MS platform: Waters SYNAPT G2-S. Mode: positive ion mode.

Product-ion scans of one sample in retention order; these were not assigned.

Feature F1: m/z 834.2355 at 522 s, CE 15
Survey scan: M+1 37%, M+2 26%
[147.065, 296], [207.033, 429], [208.034, 134], [221.084, 502], [222.081, 192], [222.090, 167], [267.000, 283], [268.000, 355], [281.045, 360], [281.052, 930], [282.051, 418], [341.012, 216], [342.015, 159], [342.023, 159], [355.069, 999], [356.066, 296], [356.074, 383], [357.062, 350], [357.071, 231], [415.036, 314], [452.699, 177], [834.231, 218]

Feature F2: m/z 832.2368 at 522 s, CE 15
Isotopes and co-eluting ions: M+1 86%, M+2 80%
[147.066, 146], [148.067, 75], [149.046, 102], [176.875, 70], [207.033, 215], [221.085, 268], [222.086, 91], [266.998, 337], [268.001, 127], [268.999, 84], [281.051, 719], [282.050, 213], [326.964, 83], [341.018, 278], [342.011, 54], [355.069, 999], [356.071, 364], [357.073, 77], [415.037, 62], [429.089, 90], [430.084, 89], [832.237, 199]

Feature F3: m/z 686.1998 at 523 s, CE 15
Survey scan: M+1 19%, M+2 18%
[149.044, 180], [176.876, 699], [207.032, 448], [207.040, 520], [209.035, 249], [221.084, 414], [223.086, 194], [229.075, 205], [267.001, 410], [281.053, 193], [324.988, 560], [341.016, 874], [342.018, 834], [343.014, 999], [355.066, 426], [356.074, 411], [357.069, 187], [402.981, 243], [430.089, 389], [431.076, 307], [671.722, 212], [686.193, 236]

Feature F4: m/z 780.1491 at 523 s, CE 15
[176.876, 682], [178.875, 126], [180.873, 95], [288.049, 83], [342.974, 103], [356.149, 128], [369.199, 107], [396.842, 109], [406.060, 114], [441.254, 66], [487.057, 105], [492.397, 64], [534.238, 93], [583.486, 74], [594.610, 85], [663.461, 146], [708.008, 109], [746.749, 76], [748.776, 91], [764.426, 70], [780.141, 999], [780.159, 681]

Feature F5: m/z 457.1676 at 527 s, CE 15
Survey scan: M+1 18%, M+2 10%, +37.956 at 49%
[113.109, 127], [125.017, 52], [127.032, 136], [184.090, 999], [185.095, 195], [185.101, 111], [186.088, 38], [186.106, 161], [230.095, 92], [310.115, 119], [326.109, 56], [327.112, 25], [339.025, 22]

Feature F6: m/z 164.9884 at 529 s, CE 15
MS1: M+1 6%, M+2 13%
[106.066, 366], [110.039, 536], [118.084, 682], [125.049, 414], [126.050, 999], [127.035, 975]

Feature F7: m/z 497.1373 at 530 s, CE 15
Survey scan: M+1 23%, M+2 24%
[164.989, 222], [164.992, 101], [176.873, 76], [176.878, 99], [178.874, 51], [180.983, 249], [180.989, 67], [181.220, 42], [186.106, 116], [208.978, 121], [209.042, 55], [224.063, 118], [268.051, 999], [269.051, 47], [270.048, 123], [304.910, 56], [306.990, 42], [307.672, 56], [345.873, 42], [359.161, 46], [368.935, 45], [484.088, 42]

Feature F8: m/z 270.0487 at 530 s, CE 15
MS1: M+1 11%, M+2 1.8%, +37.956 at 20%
[119.884, 518], [125.036, 250], [135.042, 352], [161.199, 303], [168.099, 571], [177.132, 999], [188.148, 500], [194.151, 500], [222.859, 303], [252.945, 339]

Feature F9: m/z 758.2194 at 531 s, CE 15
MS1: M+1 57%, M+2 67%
[147.065, 208], [149.045, 171], [176.875, 164], [207.032, 201], [221.085, 322], [266.999, 163], [281.052, 999], [282.051, 420], [283.046, 124], [299.058, 81], [324.987, 93], [326.964, 158], [341.016, 424], [342.016, 131], [355.068, 225], [415.035, 184], [429.085, 91], [430.087, 97], [503.100, 101], [503.111, 115], [504.106, 142], [758.227, 128]

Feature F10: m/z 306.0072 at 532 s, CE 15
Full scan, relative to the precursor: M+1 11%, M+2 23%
[100.022, 591], [125.016, 320], [135.070, 430], [160.210, 913], [174.130, 354], [184.091, 999], [185.099, 398], [186.104, 311], [187.968, 601], [192.978, 354], [196.108, 344], [204.105, 806], [204.174, 430], [213.235, 291], [213.243, 799], [222.930, 301], [224.104, 344], [250.964, 344], [262.175, 648], [267.001, 301], [272.168, 365], [287.168, 430]

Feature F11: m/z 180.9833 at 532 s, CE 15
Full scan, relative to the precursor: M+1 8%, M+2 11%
[113.108, 999], [114.112, 117], [125.013, 67], [125.018, 237], [138.028, 100], [149.106, 75], [150.117, 133], [151.122, 62], [155.088, 100], [165.050, 146], [165.075, 229], [165.138, 125]

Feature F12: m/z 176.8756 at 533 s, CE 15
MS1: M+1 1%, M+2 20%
[101.932, 872], [103.056, 581], [104.091, 454], [110.025, 381], [112.025, 490], [124.891, 454], [125.108, 436], [126.142, 672], [127.158, 472], [128.844, 436], [134.854, 454], [140.980, 999], [142.871, 799], [147.089, 381], [151.123, 400], [152.911, 363], [153.043, 581], [154.893, 781], [160.090, 363], [161.109, 527], [161.860, 472], [176.875, 636]

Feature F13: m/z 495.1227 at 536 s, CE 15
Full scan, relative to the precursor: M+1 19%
[127.033, 195], [166.990, 138], [175.072, 153], [176.876, 999], [180.981, 383], [186.109, 383], [207.023, 965], [208.109, 124], [222.049, 160], [223.055, 280], [247.247, 128], [268.048, 703], [268.054, 422], [304.990, 291], [304.999, 237], [305.990, 141], [305.999, 252], [306.992, 192], [320.991, 214], [392.067, 281], [408.061, 226], [443.010, 138]

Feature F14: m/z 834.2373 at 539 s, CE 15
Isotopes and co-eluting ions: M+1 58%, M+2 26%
[147.065, 301], [176.874, 227], [207.033, 133], [208.033, 117], [221.083, 999], [223.081, 224], [266.998, 431], [267.003, 284], [281.051, 889], [282.047, 152], [283.047, 209], [326.965, 121], [341.014, 390], [342.015, 160], [355.070, 968], [356.062, 130], [356.073, 506], [357.068, 989], [400.981, 238], [400.988, 187], [415.040, 120], [834.232, 367]

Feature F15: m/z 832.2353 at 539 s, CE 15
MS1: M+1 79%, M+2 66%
[147.067, 255], [149.045, 68], [207.033, 127], [221.084, 543], [222.084, 134], [266.999, 380], [281.050, 682], [282.051, 125], [283.041, 57], [283.050, 59], [324.990, 68], [326.964, 132], [341.009, 62], [341.018, 206], [355.069, 999], [356.064, 183], [356.073, 214], [357.068, 217], [400.983, 62], [416.036, 86], [429.089, 95], [832.248, 156]

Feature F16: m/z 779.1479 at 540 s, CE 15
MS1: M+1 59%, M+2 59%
[148.115, 75], [176.875, 510], [178.874, 171], [292.876, 58], [388.204, 73], [394.992, 52], [454.704, 154], [544.399, 73], [572.333, 98], [588.399, 58], [592.604, 142], [592.615, 67], [594.597, 63], [594.607, 110], [597.724, 73], [613.851, 90], [626.083, 71], [644.575, 54], [657.550, 71], [758.318, 98], [779.138, 511], [779.149, 999]

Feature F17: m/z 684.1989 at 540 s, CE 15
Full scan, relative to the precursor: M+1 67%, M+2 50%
[147.067, 127], [176.875, 53], [207.033, 300], [221.084, 547], [222.084, 55], [223.079, 63], [225.042, 87], [267.000, 290], [268.007, 51], [281.051, 289], [324.984, 160], [341.018, 999], [342.018, 250], [343.011, 154], [355.068, 478], [356.068, 128], [358.069, 58], [400.982, 94], [429.087, 560], [430.088, 163], [431.090, 101], [684.198, 88]

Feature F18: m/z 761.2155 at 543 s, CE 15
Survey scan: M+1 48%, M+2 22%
[147.064, 245], [176.877, 436], [207.032, 193], [208.032, 160], [221.085, 246], [223.083, 244], [268.996, 177], [281.049, 999], [282.054, 738], [283.049, 670], [328.964, 178], [341.017, 644], [342.016, 408], [342.022, 174], [343.017, 519], [344.015, 285], [356.073, 182], [357.067, 313], [402.981, 135], [417.034, 203], [504.110, 151], [761.222, 211]

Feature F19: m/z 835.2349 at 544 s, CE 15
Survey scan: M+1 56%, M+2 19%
[147.065, 198], [176.873, 226], [207.030, 134], [207.035, 164], [221.084, 597], [221.089, 166], [222.088, 120], [267.000, 198], [269.002, 137], [269.995, 103], [281.051, 999], [282.052, 321], [283.048, 639], [341.017, 265], [342.021, 251], [355.067, 747], [356.070, 802], [357.070, 490], [358.064, 108], [415.039, 171], [590.622, 108], [835.242, 289]

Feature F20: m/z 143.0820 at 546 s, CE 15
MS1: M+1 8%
[100.003, 224], [101.076, 299], [118.004, 346], [120.959, 386], [133.161, 324], [138.051, 399], [143.080, 999], [143.085, 363]

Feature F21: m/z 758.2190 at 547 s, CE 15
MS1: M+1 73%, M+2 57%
[147.066, 281], [149.045, 84], [207.033, 239], [221.084, 322], [222.087, 56], [266.999, 114], [281.051, 999], [282.049, 106], [282.056, 104], [283.045, 93], [324.987, 66], [326.970, 106], [341.016, 428], [342.021, 146], [343.013, 60], [355.069, 242], [356.068, 64], [415.035, 217], [416.037, 57], [429.088, 143], [503.104, 150], [758.219, 111]

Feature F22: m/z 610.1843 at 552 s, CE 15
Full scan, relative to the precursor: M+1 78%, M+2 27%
[147.068, 169], [176.876, 544], [178.872, 148], [221.084, 528], [265.022, 118], [266.999, 689], [267.999, 93], [270.009, 125], [281.051, 999], [282.050, 265], [282.056, 132], [326.960, 283], [342.857, 176], [355.063, 346], [355.071, 448], [356.068, 161], [357.070, 146], [370.758, 138], [400.983, 190], [444.685, 150], [473.535, 125], [577.130, 91]

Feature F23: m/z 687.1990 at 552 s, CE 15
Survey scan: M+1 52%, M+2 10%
[147.068, 127], [149.044, 178], [176.877, 196], [187.108, 125], [207.035, 255], [209.033, 105], [222.077, 99], [258.002, 113], [268.004, 97], [281.053, 109], [282.048, 119], [324.985, 109], [341.015, 232], [342.019, 223], [343.014, 999], [355.067, 115], [356.069, 113], [357.066, 101], [429.093, 141], [431.085, 354], [651.201, 113], [687.202, 169]

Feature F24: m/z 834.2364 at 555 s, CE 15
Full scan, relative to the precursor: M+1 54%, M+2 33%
[147.065, 372], [207.033, 211], [221.083, 374], [221.090, 204], [222.085, 134], [223.085, 158], [267.000, 255], [267.999, 209], [268.996, 132], [281.049, 405], [281.056, 490], [282.050, 401], [283.047, 227], [341.019, 251], [343.016, 136], [355.070, 999], [356.071, 615], [357.068, 606], [358.070, 125], [430.087, 140], [431.087, 124], [834.230, 119]

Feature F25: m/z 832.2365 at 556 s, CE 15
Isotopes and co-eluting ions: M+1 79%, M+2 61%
[147.066, 126], [149.044, 60], [207.032, 120], [221.085, 409], [222.084, 55], [266.998, 306], [267.998, 81], [281.050, 639], [282.051, 166], [283.050, 63], [299.061, 64], [326.964, 94], [341.017, 234], [342.014, 52], [355.069, 999], [356.071, 404], [357.067, 134], [400.988, 120], [415.037, 94], [429.082, 57], [503.105, 50], [832.240, 122]

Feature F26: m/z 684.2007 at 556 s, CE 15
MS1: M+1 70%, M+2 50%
[147.066, 203], [207.033, 293], [208.035, 92], [221.083, 278], [221.090, 161], [223.082, 95], [266.998, 313], [267.999, 94], [281.051, 257], [282.049, 99], [324.989, 82], [341.017, 999], [342.016, 267], [343.011, 168], [343.019, 117], [355.070, 373], [356.070, 68], [357.066, 81], [400.987, 177], [429.087, 381], [430.094, 83], [431.089, 205]

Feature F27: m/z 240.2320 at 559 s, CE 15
[123.090, 510], [126.058, 829], [126.089, 489], [130.077, 850], [141.011, 680], [141.071, 446], [142.866, 550], [142.921, 468], [143.060, 595], [144.099, 786], [147.978, 489], [168.101, 765], [183.060, 680], [183.238, 552], [187.110, 595], [191.002, 829], [193.014, 892], [198.062, 744], [206.102, 616], [224.113, 468], [224.939, 999], [225.101, 914]

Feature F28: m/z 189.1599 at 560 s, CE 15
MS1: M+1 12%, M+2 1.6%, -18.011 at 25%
[105.056, 999], [109.079, 471], [118.063, 434], [122.959, 339], [129.110, 619], [130.048, 413], [130.069, 452], [130.083, 510], [130.088, 303], [131.049, 565], [133.079, 302], [133.105, 754], [134.120, 658], [138.948, 735], [140.968, 565], [142.122, 452], [143.059, 396], [144.116, 867], [144.140, 811], [159.104, 358], [176.101, 415], [176.111, 659]

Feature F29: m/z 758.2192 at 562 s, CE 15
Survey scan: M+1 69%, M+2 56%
[147.066, 249], [207.033, 184], [221.084, 261], [222.087, 64], [266.999, 81], [281.051, 999], [282.052, 242], [283.049, 135], [324.985, 74], [326.965, 159], [327.965, 48], [341.017, 423], [342.015, 73], [342.022, 50], [343.015, 107], [355.068, 169], [356.069, 73], [415.033, 187], [429.087, 153], [430.087, 92], [503.106, 150], [758.216, 153]

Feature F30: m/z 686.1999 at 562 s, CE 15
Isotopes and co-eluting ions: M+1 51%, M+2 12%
[147.066, 250], [207.033, 351], [208.031, 103], [208.036, 123], [221.085, 514], [267.003, 183], [267.998, 153], [268.005, 113], [281.052, 207], [283.047, 89], [341.019, 999], [342.018, 448], [343.016, 695], [344.015, 237], [355.068, 141], [356.067, 289], [357.070, 154], [429.083, 203], [430.087, 393], [431.084, 390], [517.246, 92], [643.805, 94]

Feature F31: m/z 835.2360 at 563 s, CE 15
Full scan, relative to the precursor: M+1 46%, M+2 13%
[147.067, 319], [207.033, 277], [221.087, 999], [222.082, 272], [223.084, 167], [267.000, 573], [281.051, 936], [282.049, 191], [282.057, 229], [283.050, 451], [327.967, 163], [341.016, 235], [342.016, 222], [342.023, 137], [355.070, 956], [356.068, 278], [357.066, 998], [358.073, 145], [417.032, 222], [431.093, 131], [806.083, 133], [835.239, 315]

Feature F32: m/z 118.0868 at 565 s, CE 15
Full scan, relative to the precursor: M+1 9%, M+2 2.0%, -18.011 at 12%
[112.379, 999], [118.089, 862]

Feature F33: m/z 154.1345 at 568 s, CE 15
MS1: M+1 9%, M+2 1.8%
[110.072, 999]

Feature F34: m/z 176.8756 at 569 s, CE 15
[116.086, 195], [137.048, 208], [147.837, 597], [149.187, 337], [161.100, 298], [170.096, 999]

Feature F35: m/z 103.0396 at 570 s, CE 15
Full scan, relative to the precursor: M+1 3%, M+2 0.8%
[101.125, 999]

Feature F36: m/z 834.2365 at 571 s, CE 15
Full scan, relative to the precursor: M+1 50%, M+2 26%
[147.067, 325], [149.046, 103], [207.035, 120], [221.082, 341], [222.085, 213], [267.002, 286], [268.002, 119], [268.998, 127], [281.049, 859], [282.052, 476], [283.049, 344], [341.017, 315], [342.016, 225], [342.023, 131], [355.068, 999], [356.065, 263], [356.074, 359], [357.066, 379], [400.985, 196], [415.039, 204], [417.035, 132], [834.230, 154]

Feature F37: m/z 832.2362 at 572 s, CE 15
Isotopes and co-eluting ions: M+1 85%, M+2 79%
[147.066, 293], [149.043, 94], [207.032, 198], [221.085, 516], [222.083, 171], [266.998, 369], [267.998, 74], [281.050, 880], [282.052, 239], [283.048, 136], [326.964, 133], [341.015, 313], [342.020, 81], [355.069, 999], [356.065, 214], [356.073, 243], [357.064, 161], [401.982, 89], [415.036, 232], [429.084, 67], [429.093, 61], [832.238, 141]

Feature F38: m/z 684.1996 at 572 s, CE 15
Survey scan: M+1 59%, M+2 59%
[147.065, 340], [207.033, 423], [208.030, 66], [221.085, 442], [222.087, 52], [225.042, 58], [266.997, 248], [267.005, 50], [267.995, 64], [281.048, 218], [324.987, 141], [325.986, 102], [341.015, 999], [342.017, 300], [343.015, 225], [355.070, 397], [356.066, 138], [400.983, 116], [429.086, 668], [430.090, 164], [431.086, 100], [684.195, 54]

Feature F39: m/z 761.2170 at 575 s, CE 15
[147.065, 876], [148.071, 222], [149.061, 323], [221.083, 794], [222.083, 247], [223.080, 375], [281.049, 776], [282.050, 937], [283.045, 598], [283.051, 399], [301.065, 220], [327.964, 443], [328.962, 295], [341.015, 601], [342.016, 361], [343.014, 999], [344.020, 375], [355.071, 321], [356.070, 230], [417.030, 260], [505.104, 265], [761.222, 286]

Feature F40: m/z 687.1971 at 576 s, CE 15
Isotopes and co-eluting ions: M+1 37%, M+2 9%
[147.066, 614], [176.880, 233], [207.029, 300], [221.082, 639], [222.086, 218], [268.001, 229], [268.995, 481], [273.208, 203], [282.051, 372], [303.316, 252], [326.987, 229], [341.020, 751], [341.199, 248], [342.017, 929], [343.013, 999], [355.071, 229], [357.067, 548], [429.092, 207], [430.086, 703], [431.082, 370], [432.085, 342], [603.108, 207]

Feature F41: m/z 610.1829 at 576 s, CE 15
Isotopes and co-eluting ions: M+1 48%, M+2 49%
[147.066, 286], [149.049, 137], [221.085, 751], [265.208, 132], [266.998, 837], [268.979, 135], [268.994, 104], [281.050, 307], [281.058, 144], [283.059, 104], [311.292, 137], [326.973, 118], [335.169, 113], [353.144, 130], [353.176, 123], [355.066, 999], [356.067, 347], [357.063, 330], [400.984, 289], [401.982, 274], [415.033, 123], [514.129, 120]

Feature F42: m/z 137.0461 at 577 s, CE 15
[136.113, 999], [137.048, 468]

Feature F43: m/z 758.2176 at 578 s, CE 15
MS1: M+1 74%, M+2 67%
[147.066, 226], [149.046, 52], [207.033, 148], [221.085, 281], [266.994, 44], [267.000, 48], [281.051, 999], [282.051, 272], [283.046, 123], [324.986, 83], [326.964, 93], [341.017, 384], [342.017, 128], [343.020, 46], [355.069, 188], [356.071, 77], [415.035, 184], [416.037, 75], [429.086, 123], [503.104, 124], [504.107, 60], [758.220, 103]

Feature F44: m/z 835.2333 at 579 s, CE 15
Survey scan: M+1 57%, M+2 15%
[147.065, 438], [209.031, 199], [221.081, 523], [222.081, 132], [267.000, 323], [267.999, 505], [269.000, 257], [281.049, 433], [281.056, 378], [282.051, 408], [283.048, 449], [284.048, 244], [326.965, 294], [341.019, 155], [342.017, 214], [343.012, 134], [355.069, 946], [356.068, 694], [357.065, 999], [358.072, 269], [577.273, 151], [835.221, 218]

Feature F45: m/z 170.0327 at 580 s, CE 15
[124.092, 414], [138.951, 389], [144.057, 683], [154.067, 999]

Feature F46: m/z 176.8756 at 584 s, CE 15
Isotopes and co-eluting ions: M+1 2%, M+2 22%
[130.066, 465], [133.103, 627], [147.066, 441], [147.092, 441], [163.986, 999], [176.877, 511]

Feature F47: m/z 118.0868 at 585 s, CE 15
[102.093, 679], [118.087, 999]

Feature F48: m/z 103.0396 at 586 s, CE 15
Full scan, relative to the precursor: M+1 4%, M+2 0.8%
[100.029, 197], [100.233, 197], [100.356, 841], [101.315, 999]

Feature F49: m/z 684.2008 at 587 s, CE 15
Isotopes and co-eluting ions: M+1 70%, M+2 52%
[147.065, 327], [149.047, 87], [207.033, 289], [208.033, 120], [221.085, 533], [222.087, 137], [225.044, 93], [267.000, 263], [281.051, 301], [282.049, 78], [324.990, 80], [341.018, 999], [342.018, 399], [343.016, 201], [355.070, 520], [356.071, 204], [401.984, 83], [429.086, 569], [430.083, 80], [431.086, 121], [684.196, 93], [684.206, 94]

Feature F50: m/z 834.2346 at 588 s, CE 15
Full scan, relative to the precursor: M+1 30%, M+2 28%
[147.066, 274], [207.033, 336], [221.083, 514], [221.089, 157], [222.087, 349], [266.999, 389], [268.997, 157], [281.052, 882], [282.050, 535], [283.046, 345], [326.970, 191], [341.015, 286], [342.016, 173], [355.067, 999], [356.069, 924], [357.066, 421], [358.062, 107], [402.988, 100], [415.037, 158], [416.040, 125], [417.034, 116], [505.103, 106]

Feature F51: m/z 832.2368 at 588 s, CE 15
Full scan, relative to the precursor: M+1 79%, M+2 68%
[147.067, 151], [149.046, 85], [207.033, 282], [221.084, 488], [222.085, 96], [223.085, 49], [266.999, 314], [268.991, 43], [281.050, 734], [282.051, 178], [283.052, 60], [326.963, 63], [326.970, 69], [341.017, 317], [342.016, 121], [355.069, 999], [356.070, 472], [357.065, 136], [400.980, 65], [415.034, 132], [503.103, 74], [832.243, 70]

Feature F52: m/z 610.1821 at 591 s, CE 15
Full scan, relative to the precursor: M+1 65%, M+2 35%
[221.085, 482], [266.999, 893], [268.004, 144], [281.047, 277], [281.055, 297], [282.053, 198], [285.008, 85], [299.062, 101], [326.967, 84], [328.789, 83], [355.068, 999], [356.068, 350], [357.071, 144], [358.074, 96], [359.066, 108], [363.926, 97], [364.215, 148], [384.949, 170], [400.983, 252], [401.987, 91], [441.339, 99], [610.183, 146]

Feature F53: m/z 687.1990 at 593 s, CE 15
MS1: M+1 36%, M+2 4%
[207.033, 280], [209.025, 180], [221.084, 297], [266.999, 306], [268.994, 280], [281.055, 276], [283.046, 183], [301.065, 215], [325.989, 397], [341.018, 947], [342.016, 436], [343.017, 999], [344.017, 238], [356.075, 187], [357.067, 426], [400.983, 204], [429.087, 374], [430.084, 377], [431.079, 331], [431.091, 271], [432.087, 531], [434.082, 167]

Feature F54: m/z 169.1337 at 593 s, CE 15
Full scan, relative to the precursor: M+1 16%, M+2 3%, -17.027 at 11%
[109.076, 320], [123.153, 559], [124.087, 999], [153.050, 320]

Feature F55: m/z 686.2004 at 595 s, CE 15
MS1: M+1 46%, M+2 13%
[147.067, 436], [148.064, 154], [149.045, 344], [207.029, 283], [221.082, 240], [222.086, 208], [223.086, 221], [267.001, 350], [267.998, 233], [281.051, 311], [282.051, 171], [341.016, 999], [342.009, 193], [342.020, 814], [343.015, 725], [355.065, 315], [356.069, 158], [357.065, 226], [358.064, 170], [429.082, 308], [430.085, 320], [431.084, 233]

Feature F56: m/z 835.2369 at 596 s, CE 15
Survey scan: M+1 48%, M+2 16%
[147.066, 226], [179.937, 130], [207.032, 172], [221.084, 456], [222.087, 256], [223.082, 208], [267.001, 648], [268.001, 180], [268.991, 227], [281.048, 295], [281.054, 525], [282.049, 198], [283.048, 312], [341.018, 371], [342.019, 130], [343.016, 370], [355.070, 613], [356.070, 593], [357.067, 999], [417.026, 131], [429.086, 239], [835.231, 284]

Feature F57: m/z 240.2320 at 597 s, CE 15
[103.031, 563], [106.041, 768], [109.086, 922], [126.093, 640], [130.053, 666], [141.014, 819], [155.972, 738], [163.151, 384], [170.084, 845], [176.062, 435], [178.079, 487], [182.082, 897], [183.097, 461], [193.010, 601], [193.016, 800], [193.078, 384], [197.936, 410], [198.112, 483], [198.152, 768], [200.917, 999], [221.167, 487], [227.103, 487]

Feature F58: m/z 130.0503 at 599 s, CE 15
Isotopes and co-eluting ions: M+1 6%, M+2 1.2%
[118.805, 999], [125.561, 232], [130.048, 222]

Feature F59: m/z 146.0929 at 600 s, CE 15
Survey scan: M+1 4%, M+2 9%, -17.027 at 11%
[107.075, 465], [117.693, 529], [130.047, 999]

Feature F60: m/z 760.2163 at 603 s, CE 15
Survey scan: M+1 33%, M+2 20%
[147.067, 280], [207.035, 219], [221.082, 394], [222.088, 302], [266.996, 180], [268.000, 184], [281.050, 999], [282.049, 578], [282.056, 200], [283.047, 569], [283.055, 257], [324.987, 210], [326.965, 198], [341.016, 541], [342.015, 395], [343.012, 298], [355.070, 221], [357.065, 230], [429.087, 192], [430.085, 231], [431.083, 203], [760.211, 187]

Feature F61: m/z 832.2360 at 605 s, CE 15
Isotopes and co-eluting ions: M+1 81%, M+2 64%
[147.066, 239], [149.045, 104], [207.032, 255], [221.084, 465], [222.085, 102], [266.999, 376], [281.050, 774], [282.051, 126], [283.047, 85], [326.966, 212], [341.017, 282], [342.018, 104], [355.069, 999], [356.070, 436], [356.080, 68], [357.063, 82], [357.071, 88], [400.982, 121], [415.035, 134], [416.034, 96], [429.085, 124], [832.233, 155]

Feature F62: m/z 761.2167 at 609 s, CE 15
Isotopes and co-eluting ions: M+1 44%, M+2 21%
[148.067, 158], [207.032, 384], [209.027, 133], [221.084, 246], [268.995, 143], [281.051, 999], [282.050, 564], [283.048, 815], [327.961, 161], [327.971, 112], [328.956, 157], [341.014, 141], [341.022, 125], [342.016, 401], [343.013, 340], [355.073, 195], [356.073, 102], [357.070, 105], [417.036, 117], [418.037, 107], [504.108, 205], [761.216, 181]

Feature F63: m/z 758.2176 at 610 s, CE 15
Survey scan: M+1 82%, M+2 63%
[147.066, 184], [149.047, 65], [207.032, 205], [221.084, 333], [222.085, 54], [265.020, 44], [266.999, 137], [281.051, 999], [282.052, 296], [283.050, 125], [324.987, 48], [326.963, 174], [327.964, 51], [341.017, 472], [342.015, 73], [343.015, 96], [355.068, 205], [415.035, 136], [416.035, 57], [429.086, 116], [503.106, 135], [758.220, 116]
